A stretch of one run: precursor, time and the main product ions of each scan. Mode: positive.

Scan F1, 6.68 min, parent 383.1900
strong (>30%): 365.1796 383.1892
medium (5-30%): 227.0601 366.1842 97.9667 169.0540 343.2155 209.0516 361.2203 293.1057 267.0923 228.0636 191.0370 325.2015 205.0397
weak (<5%): 141.0232 133.9942 292.9172 105.0021 181.0532 123.0096 193.0580

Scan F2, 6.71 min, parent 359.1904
strong (>30%): 359.1904 341.1791
medium (5-30%): 342.1841 265.0768 247.0647 201.0430 254.0827 146.9969 183.0344 228.0671
weak (<5%): 97.9672 128.9870 115.9787 110.9758 202.0516 236.0737 123.0117 184.0401 165.0094 148.0047 267.0900 249.0787

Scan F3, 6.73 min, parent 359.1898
strong (>30%): 359.1899 341.1791
medium (5-30%): 342.1830 201.0445 254.0857 247.0614 203.0630 262.9191 146.9951 236.0710 265.0731
weak (<5%): 225.0799 165.0074 202.0487 343.1862 148.0037 183.0344 97.9695 241.0735 248.0696 155.0389 133.9897

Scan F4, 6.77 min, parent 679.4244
strong (>30%): 359.1907 377.2005 341.1796
medium (5-30%): 360.1933 378.2041 342.1831
weak (<5%): 361.2004 184.0740

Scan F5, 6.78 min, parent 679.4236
strong (>30%): 359.1893 377.2010 341.1792
medium (5-30%): 360.1933 378.2035 342.1829
weak (<5%): 361.1983 184.0738

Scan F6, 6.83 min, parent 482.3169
strong (>30%): 283.2638
medium (5-30%): 284.2675 341.3047
weak (<5%): 482.3168

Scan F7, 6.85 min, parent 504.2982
strong (>30%): 283.2638
medium (5-30%): 504.2973 284.2679 102.0910 341.3035 380.3188

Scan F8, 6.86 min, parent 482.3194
strong (>30%): 283.2641
medium (5-30%): 341.3058 284.2672 342.3108
weak (<5%): 482.3133 244.0854 285.2702

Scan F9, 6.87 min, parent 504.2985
strong (>30%): 283.2640
medium (5-30%): 504.3009 284.2656 102.0922 341.3069 164.0096 380.3248
weak (<5%): 461.2582 123.1209 184.0762

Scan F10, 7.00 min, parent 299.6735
strong (>30%): 184.0741 104.1072 154.9416 136.9325 172.9527 228.9793
medium (5-30%): 131.0021 190.9636 210.9693 125.0001 198.9694 180.9588 216.9776 118.9221 246.9908 185.0777 192.9583 86.0987 112.9899 162.9461 248.9398 148.0363

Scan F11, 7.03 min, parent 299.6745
strong (>30%): 184.0738 104.1072 172.9526 228.9796 154.9430 190.9625 131.0017
medium (5-30%): 136.9316 216.9792 112.9907 149.0123 210.9693 198.9687 125.0002 180.9589 162.9452 246.9886 118.9202 167.0212 139.0298 244.0279 86.0976

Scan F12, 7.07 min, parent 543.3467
strong (>30%): 487.2804 104.1075
medium (5-30%): 146.9828 341.3037 488.2825
weak (<5%): 86.0964 342.3073 184.0721 543.3503 506.3642 477.2289

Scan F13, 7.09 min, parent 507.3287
strong (>30%): 507.3297
medium (5-30%): 367.3259 309.2802 461.2666
weak (<5%): 104.1067 341.3036 262.9328 184.0742

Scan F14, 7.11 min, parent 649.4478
strong (>30%): 649.4504
medium (5-30%): 184.0738
weak (<5%): 185.0786 86.0969 509.3834 622.0417

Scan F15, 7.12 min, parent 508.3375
strong (>30%): 508.3339 367.3255 184.0730 309.2757
medium (5-30%): 310.2787 342.8795

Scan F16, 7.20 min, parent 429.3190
strong (>30%): 429.3177
medium (5-30%): 387.2224 369.2097 405.2280
weak (<5%): 370.2118 388.2190 406.2331 339.2171 357.2368

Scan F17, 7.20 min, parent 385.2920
strong (>30%): 385.2939 283.2657
medium (5-30%): 369.2117 284.2657 324.3227 370.2083 184.0690

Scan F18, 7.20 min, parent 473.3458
strong (>30%): 473.3458
medium (5-30%): 387.2209 369.2156 405.2311
weak (<5%): 184.0744 388.2264

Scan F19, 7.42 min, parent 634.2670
strong (>30%): 311.2953 634.2667 510.2853
medium (5-30%): 312.2981 368.3550 204.0311 511.2904
weak (<5%): 142.9392 369.3544

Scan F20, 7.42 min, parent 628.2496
strong (>30%): 311.2959 504.2662
medium (5-30%): 312.2993 532.3306 505.2689 628.2466 359.2506 522.2733 424.3080 341.2330
weak (<5%): 548.3000 184.0759 425.3136 625.0375 377.2601 506.2648 360.2452 523.2888

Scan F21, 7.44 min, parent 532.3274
strong (>30%): 311.2967
medium (5-30%): 532.3317 312.2990 102.0912 408.3447

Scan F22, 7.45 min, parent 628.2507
strong (>30%): 311.2955 504.2642
medium (5-30%): 532.3295 312.2992 628.2498 522.2794 505.2702 359.2476 341.2384 184.0716 625.0402
weak (<5%): 523.2889 506.2759 440.3453 442.3190

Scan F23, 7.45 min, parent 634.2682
strong (>30%): 311.2955 634.2679 510.2851
medium (5-30%): 312.2984 204.0303 368.3508 511.2888 184.0737
weak (<5%): 313.3050 369.3586 142.9378 512.2877

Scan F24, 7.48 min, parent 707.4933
strong (>30%): 707.4926 184.0739
medium (5-30%): 311.2963 628.2499 504.2706 646.2556
weak (<5%): 505.2766 312.2968 185.0782 522.2774

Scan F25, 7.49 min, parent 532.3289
strong (>30%): 311.2952 532.3293
medium (5-30%): 312.2990 102.0909 408.3463
weak (<5%): 313.3003

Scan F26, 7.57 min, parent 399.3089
strong (>30%): 399.3088
weak (<5%): 337.2037 331.2133

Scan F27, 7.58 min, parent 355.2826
strong (>30%): 355.2825
medium (5-30%): 335.1903 317.1815
weak (<5%): 90.9778 95.0864 220.9367

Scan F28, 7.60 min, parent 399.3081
strong (>30%): 399.3091
medium (5-30%): 337.2037 311.2948
weak (<5%): 303.1861 304.1833

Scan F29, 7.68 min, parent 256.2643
strong (>30%): 256.2658
medium (5-30%): 252.9528 234.9420 102.0913 88.0757 230.9302

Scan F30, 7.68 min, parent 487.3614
strong (>30%): 487.3613
medium (5-30%): 485.1131 184.0719

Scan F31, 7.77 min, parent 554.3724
strong (>30%): 554.3735 184.0741
medium (5-30%): 426.3203 552.4025 299.1942 426.8187 315.1827 185.0833 506.3654
weak (<5%): 258.0408 417.3152 441.1494 425.8140 365.2383

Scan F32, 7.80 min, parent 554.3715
strong (>30%): 554.3749
medium (5-30%): 184.0749 426.3192
weak (<5%): 264.2675 551.6302 478.3280 506.3607 299.1923 425.3146 104.1090 417.3087 426.8216

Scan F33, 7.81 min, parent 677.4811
strong (>30%): 677.4793 184.0743
weak (<5%): 185.0768

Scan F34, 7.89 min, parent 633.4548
strong (>30%): 633.4554
medium (5-30%): 311.2943
weak (<5%): 567.2714 184.0751 510.2840

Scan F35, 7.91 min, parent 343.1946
strong (>30%): 343.1959
medium (5-30%): 211.0627 229.0780
weak (<5%): 115.9769 189.0443 201.0434 171.0306 185.0471 141.0219 148.0038 219.0524 119.0183 137.0285 128.9868 181.0558 249.0800

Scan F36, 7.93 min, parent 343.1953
strong (>30%): 343.1953
weak (<5%): 211.0670 201.0373 229.0694 159.0491 268.1043 146.9976 183.0307 128.9859 283.2696 110.9784 267.1387

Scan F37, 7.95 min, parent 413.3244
strong (>30%): 413.3239
medium (5-30%): 311.2961
weak (<5%): 312.2992 339.2251 184.0735 86.0959 331.2203

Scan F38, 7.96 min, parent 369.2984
strong (>30%): 369.2979
medium (5-30%): 311.2924 339.2154
weak (<5%): 341.1958

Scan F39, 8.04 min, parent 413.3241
strong (>30%): 413.3254
medium (5-30%): 311.2918
weak (<5%): 357.2308 339.2190 337.2054 369.2154 163.0169 312.2988

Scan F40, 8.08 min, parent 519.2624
strong (>30%): 519.2612
weak (<5%): 325.2133 363.1697 337.2086

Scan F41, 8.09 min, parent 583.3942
strong (>30%): 583.3926
weak (<5%): 184.0746 558.0089 581.3678 337.2082 580.3676

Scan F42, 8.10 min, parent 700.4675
strong (>30%): 184.0736 700.4685
weak (<5%): 312.2999 311.2936 185.0784 339.2872

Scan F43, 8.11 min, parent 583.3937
strong (>30%): 583.3941
weak (<5%): 558.0068

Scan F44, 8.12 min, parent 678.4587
strong (>30%): 678.4568 184.0729
medium (5-30%): 495.4078
weak (<5%): 185.0768

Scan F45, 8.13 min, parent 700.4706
strong (>30%): 184.0734 700.4704
medium (5-30%): 185.0757 311.2957
weak (<5%): 312.2996 124.9997

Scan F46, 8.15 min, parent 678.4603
strong (>30%): 678.4534
medium (5-30%): 184.0730
weak (<5%): 495.3997 185.0764

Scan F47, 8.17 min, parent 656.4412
strong (>30%): 656.4415
medium (5-30%): 184.0764
weak (<5%): 519.2667

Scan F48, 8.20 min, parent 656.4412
strong (>30%): 656.4413
medium (5-30%): 311.2975 184.0743 519.2574 654.4051 502.8048

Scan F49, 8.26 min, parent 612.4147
strong (>30%): 612.4161
weak (<5%): 184.0731 557.1735

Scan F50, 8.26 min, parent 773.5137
strong (>30%): 184.0742 773.5164
medium (5-30%): 195.0040 185.0763
weak (<5%): 629.5443 630.5596

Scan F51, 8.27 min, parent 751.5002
strong (>30%): 751.5042 184.0731
medium (5-30%): 361.2738 694.5112 185.0794 570.5226
weak (<5%): 362.2829 578.5248 577.5200 695.5157

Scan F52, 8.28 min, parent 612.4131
strong (>30%): 612.4154
weak (<5%): 331.2104 313.2027

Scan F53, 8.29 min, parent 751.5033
strong (>30%): 751.5013 184.0733
medium (5-30%): 361.2758 146.9817 694.5082 185.0762 577.5123 749.3940 567.4112 570.5264
weak (<5%): 695.5123 749.5219 748.4851 749.4528 695.3992 385.2717 392.2963 157.1035

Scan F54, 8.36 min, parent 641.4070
strong (>30%): 641.4083
medium (5-30%): 639.3931
weak (<5%): 301.2120 283.2627 638.3813 311.2964 184.0737

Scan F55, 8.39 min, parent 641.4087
strong (>30%): 641.4083
medium (5-30%): 639.3904
weak (<5%): 283.2665 301.2174 311.2971 184.0707 369.1990 638.4306

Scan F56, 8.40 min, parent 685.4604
strong (>30%): 685.4635
medium (5-30%): 311.3000 184.0749
weak (<5%): 682.6176 683.6423 297.2841 426.3207 339.2209

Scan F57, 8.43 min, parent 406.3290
strong (>30%): 339.2207 357.2323
medium (5-30%): 340.2221 360.3265 358.2335 321.2097 361.3264 406.3306 184.0719

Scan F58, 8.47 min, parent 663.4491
strong (>30%): 663.4520
medium (5-30%): 311.2957 283.2651 184.0751 661.3703
weak (<5%): 394.2889 661.4640

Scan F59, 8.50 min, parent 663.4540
strong (>30%): 663.4511 283.2640
medium (5-30%): 311.2963 381.2986 661.4747 661.3831 660.3672 184.0732

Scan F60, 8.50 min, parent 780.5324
strong (>30%): 184.0738 780.5247
medium (5-30%): 146.9822
weak (<5%): 185.0780 597.4866 125.0018 721.4758

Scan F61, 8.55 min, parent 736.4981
strong (>30%): 736.4979 184.0735
medium (5-30%): 185.0785
weak (<5%): 186.0799 175.1290

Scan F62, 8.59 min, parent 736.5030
strong (>30%): 184.0742 736.4977
medium (5-30%): 186.0805
weak (<5%): 185.0747 551.5225 734.5743

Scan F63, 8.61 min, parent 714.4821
strong (>30%): 714.4861
medium (5-30%): 184.0733 575.5059
weak (<5%): 576.5030

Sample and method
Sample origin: Mus musculus
MS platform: impact
Preparation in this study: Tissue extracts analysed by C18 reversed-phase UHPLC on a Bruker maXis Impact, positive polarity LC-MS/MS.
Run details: material: uterus; method: C18 RP-UHPLC positive maXis Impact
Tags: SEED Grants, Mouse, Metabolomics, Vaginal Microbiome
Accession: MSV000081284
